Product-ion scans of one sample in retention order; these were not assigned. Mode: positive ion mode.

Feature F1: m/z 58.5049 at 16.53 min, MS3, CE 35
55.972		100

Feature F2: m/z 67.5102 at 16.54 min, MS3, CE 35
51.423		70
51.790		73
51.976		78
53.538		60
53.666		66
54.076		59
54.188		67
54.450		70
54.954		71
55.174		81
56.472		70
60.218		83
60.272		73
61.554		85
61.751		100
62.903		100
63.153		73

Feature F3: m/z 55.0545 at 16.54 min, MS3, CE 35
50.214		96
51.714		100
53.460		72

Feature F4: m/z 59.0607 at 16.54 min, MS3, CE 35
51.285		89
52.121		100
54.070		89
56.194		94
56.556		92
57.506		90

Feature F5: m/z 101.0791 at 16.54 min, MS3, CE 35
55.244		100
67.880		90
68.327		84

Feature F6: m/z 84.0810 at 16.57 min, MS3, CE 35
55.054		11
56.050		55
56.815		4
64.974		4
84.081		100

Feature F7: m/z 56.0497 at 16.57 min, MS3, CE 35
54.219		100

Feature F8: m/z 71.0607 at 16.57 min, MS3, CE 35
56.037		40
71.061		100

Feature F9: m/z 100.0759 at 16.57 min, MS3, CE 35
56.050		36
64.313		14
82.229		14
100.075		100

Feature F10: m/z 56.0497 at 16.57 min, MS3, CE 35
50.172		39
53.881		46
56.050		100

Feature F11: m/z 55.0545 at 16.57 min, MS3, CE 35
50.188		85
50.620		100
53.137		95

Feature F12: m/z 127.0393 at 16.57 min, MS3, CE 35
56.255		18
108.889		21
110.942		22
119.504		26
127.040		100

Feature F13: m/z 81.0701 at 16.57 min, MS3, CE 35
50.462		80
50.859		69
52.036		71
54.768		74
55.023		97
55.202		72
56.515		91
58.929		90
60.128		86
65.113		87
66.880		74
69.943		78
70.881		71
71.960		81
72.582		95
72.850		72
76.743		100

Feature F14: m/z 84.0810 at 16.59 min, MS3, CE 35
55.055		11
56.050		65
63.745		4
67.055		6
72.266		5
77.500		5
84.081		100

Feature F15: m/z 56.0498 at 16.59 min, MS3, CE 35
51.605		71
51.695		90
52.788		85
54.194		100

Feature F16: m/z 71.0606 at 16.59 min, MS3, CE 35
55.030		51
56.037		34
60.749		29
60.788		23
71.061		100

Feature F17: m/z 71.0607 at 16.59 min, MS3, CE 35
50.617		30
51.833		31
52.346		30
53.374		29
54.380		26
57.449		31
59.514		33
60.724		30
64.464		26
67.689		31
71.061		100

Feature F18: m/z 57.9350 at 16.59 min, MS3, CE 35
52.976		64
53.397		62
57.935		100

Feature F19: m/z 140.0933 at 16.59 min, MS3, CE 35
71.060		100
140.093		75

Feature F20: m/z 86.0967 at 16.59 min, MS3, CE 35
51.405		90
65.608		100

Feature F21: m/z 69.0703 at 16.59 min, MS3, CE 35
50.323		94
50.762		89
52.228		92
52.351		97
52.407		79
53.216		100
53.391		93
55.188		92
55.470		94
56.049		77
58.465		79
58.782		95
61.169		87
63.025		93
67.296		99

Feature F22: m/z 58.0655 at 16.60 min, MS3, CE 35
51.437		100
51.972		93
55.439		87

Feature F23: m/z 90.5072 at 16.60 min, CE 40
56.965		21
57.935		100
72.081		51

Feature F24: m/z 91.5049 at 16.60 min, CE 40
59.930		100
70.565		19
74.887		22
82.635		20

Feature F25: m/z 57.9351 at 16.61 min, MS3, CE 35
51.803		79
52.698		85
54.082		97
55.596		85
55.603		100

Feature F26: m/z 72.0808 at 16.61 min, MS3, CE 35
52.146		74
53.691		94
56.425		75
56.922		84
62.577		68
63.580		64
63.811		71
63.900		69
64.108		100
66.395		75
68.679		76

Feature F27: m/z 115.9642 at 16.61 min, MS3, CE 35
56.496		93
57.199		88
59.491		98
67.220		95
67.857		89
68.572		100
68.678		91
72.922		83
80.709		91
91.831		91
91.847		98
92.123		92
92.138		91
98.741		88
108.596		91
112.154		96
113.489		88
114.460		90

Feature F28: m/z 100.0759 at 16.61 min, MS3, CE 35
56.050		43
100.076		100

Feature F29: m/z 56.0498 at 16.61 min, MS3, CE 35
52.427		100

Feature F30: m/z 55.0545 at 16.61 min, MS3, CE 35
51.399		100
51.785		89
52.149		90

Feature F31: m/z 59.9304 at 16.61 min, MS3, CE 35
56.909		100

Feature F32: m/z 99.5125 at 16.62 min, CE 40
55.982		100
70.505		95

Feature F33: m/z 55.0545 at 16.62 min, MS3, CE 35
50.515		81
51.051		78
51.469		100
52.468		92

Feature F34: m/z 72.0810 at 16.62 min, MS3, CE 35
55.055		39
57.058		34
60.863		20
63.837		21
72.081		100

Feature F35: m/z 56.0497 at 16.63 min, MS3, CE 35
50.619		43
50.783		40
51.160		48
56.049		100

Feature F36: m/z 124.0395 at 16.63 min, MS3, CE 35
78.034		34
80.050		41
96.044		12
124.039		100

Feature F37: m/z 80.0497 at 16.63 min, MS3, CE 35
53.039		16
56.826		4
80.050		100

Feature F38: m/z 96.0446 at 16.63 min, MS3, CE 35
78.035		19
96.045		100

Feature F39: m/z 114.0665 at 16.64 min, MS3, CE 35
59.824		90
96.047		100

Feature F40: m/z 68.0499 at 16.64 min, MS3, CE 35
50.653		83
51.654		82
51.697		69
53.257		86
55.624		62
56.172		64
58.455		76
59.308		78
64.921		76
65.857		100
66.294		87

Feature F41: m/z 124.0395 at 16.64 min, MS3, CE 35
52.311		10
53.556		11
78.034		27
80.050		42
105.328		10
108.982		9
124.039		100

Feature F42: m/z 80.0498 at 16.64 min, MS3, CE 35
51.044		4
53.039		16
80.050		100

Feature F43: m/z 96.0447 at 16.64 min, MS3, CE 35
60.050		9
66.996		11
68.050		12
78.034		22
96.045		100

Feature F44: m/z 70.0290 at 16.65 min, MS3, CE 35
50.877		82
52.343		85
52.529		100
53.013		77
58.219		94
58.375		70
61.247		83
63.662		93
65.468		76
65.651		93
67.603		78

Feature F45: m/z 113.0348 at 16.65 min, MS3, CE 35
60.692		100
66.882		87
71.496		86

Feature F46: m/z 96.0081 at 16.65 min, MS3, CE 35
52.784		94
72.109		100

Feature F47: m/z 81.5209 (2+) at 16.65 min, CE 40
53.039		11
54.034		9
54.538		6
56.965		100
71.582		5
72.666		5
76.516		35
79.055		10
85.521		24
88.023		25
97.029		7
100.150		6

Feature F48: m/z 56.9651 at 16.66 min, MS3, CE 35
50.101		32
52.808		32
53.279		36
53.891		34
53.919		36
53.995		32
55.408		41
56.965		100

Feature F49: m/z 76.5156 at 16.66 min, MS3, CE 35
51.777		67
52.670		64
53.248		75
53.825		86
56.764		67
57.962		83
58.302		100
59.009		74
59.840		78
60.235		90
60.523		92
62.946		84
64.781		78
67.284		77
72.738		73
72.861		87
73.385		75
73.615		83

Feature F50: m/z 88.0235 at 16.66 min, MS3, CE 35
53.920		100
72.832		87

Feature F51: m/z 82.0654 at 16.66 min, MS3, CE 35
55.055		100
71.469		99
74.159		65

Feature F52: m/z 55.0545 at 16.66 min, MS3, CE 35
54.723		100

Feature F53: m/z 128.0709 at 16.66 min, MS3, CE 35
65.026		87
105.196		100

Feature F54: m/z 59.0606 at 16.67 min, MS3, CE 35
58.846		100

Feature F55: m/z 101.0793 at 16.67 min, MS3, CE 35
53.417		100
62.886		91

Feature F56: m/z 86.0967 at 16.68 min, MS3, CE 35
69.770		100

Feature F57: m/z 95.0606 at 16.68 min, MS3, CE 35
54.034		27
58.578		10
68.049		20
95.061		100

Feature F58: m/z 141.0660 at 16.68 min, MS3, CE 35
67.477		72
95.060		100
96.734		81

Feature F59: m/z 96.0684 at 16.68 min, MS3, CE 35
53.754		73
54.034		100
62.717		77
65.963		61
68.050		83

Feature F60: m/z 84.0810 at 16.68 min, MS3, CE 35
52.036		88
69.609		94
77.265		100

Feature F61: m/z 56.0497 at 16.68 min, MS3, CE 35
50.467		94
53.175		100
53.692		88

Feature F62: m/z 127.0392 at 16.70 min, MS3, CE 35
89.661		22
97.590		24
98.457		28
127.039		100

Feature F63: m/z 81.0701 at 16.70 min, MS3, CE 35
53.859		83
61.642		100
61.709		80
64.087		86
70.495		75
77.766		88
77.920		82
81.070		84

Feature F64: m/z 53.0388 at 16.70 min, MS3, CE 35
50.291		78
51.161		100

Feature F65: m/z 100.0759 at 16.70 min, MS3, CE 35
53.945		17
56.050		40
62.823		18
100.076		100

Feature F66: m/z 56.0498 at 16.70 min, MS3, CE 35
50.147		74
52.722		64
54.411		77
56.050		100

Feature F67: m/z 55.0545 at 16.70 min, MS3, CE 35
50.677		100

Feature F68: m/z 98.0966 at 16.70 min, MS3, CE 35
55.055		78
70.065		100
82.463		69
98.096		81

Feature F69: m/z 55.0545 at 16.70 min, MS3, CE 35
50.324		89
50.823		92
51.063		82
52.044		91
52.101		93
52.787		100
53.371		92

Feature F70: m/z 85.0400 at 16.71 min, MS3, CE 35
50.954		73
52.676		77
53.268		71
53.995		67
54.958		83
55.497		87
57.752		75
60.639		92
61.738		69
66.374		67
67.374		69
68.172		69
70.615		100
72.512		93
72.745		80
76.912		71
77.005		80
80.733		98

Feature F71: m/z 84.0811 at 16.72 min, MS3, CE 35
55.055		11
56.050		66
67.054		5
82.066		4
84.081		100

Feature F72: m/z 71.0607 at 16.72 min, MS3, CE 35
57.008		27
71.061		100

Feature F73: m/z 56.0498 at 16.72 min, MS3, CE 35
51.720		75
53.042		94
53.821		100
54.443		89
54.450		73

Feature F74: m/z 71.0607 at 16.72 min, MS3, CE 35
64.597		37
71.061		100

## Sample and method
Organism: Homo sapiens
Acquired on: Thermo Fusion Tribrid Orbitrap
Study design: Untargeted metabolomics of human feces was used to find candidate activators of the aryl hydrocarbon receptor produced by gut microbiota. Feces came from people at risk for cardiovascular disease in a crossover feeding trial with defined diets.
Sample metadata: extract: 80% methanol with 0.1% formic acid; material: feces; chromatography: Reversed phase; BEH C18 column (2.1 × 100 mm, 1.7 µm particle size; ); treatment: defined diet
Title: Global profiling for human feces
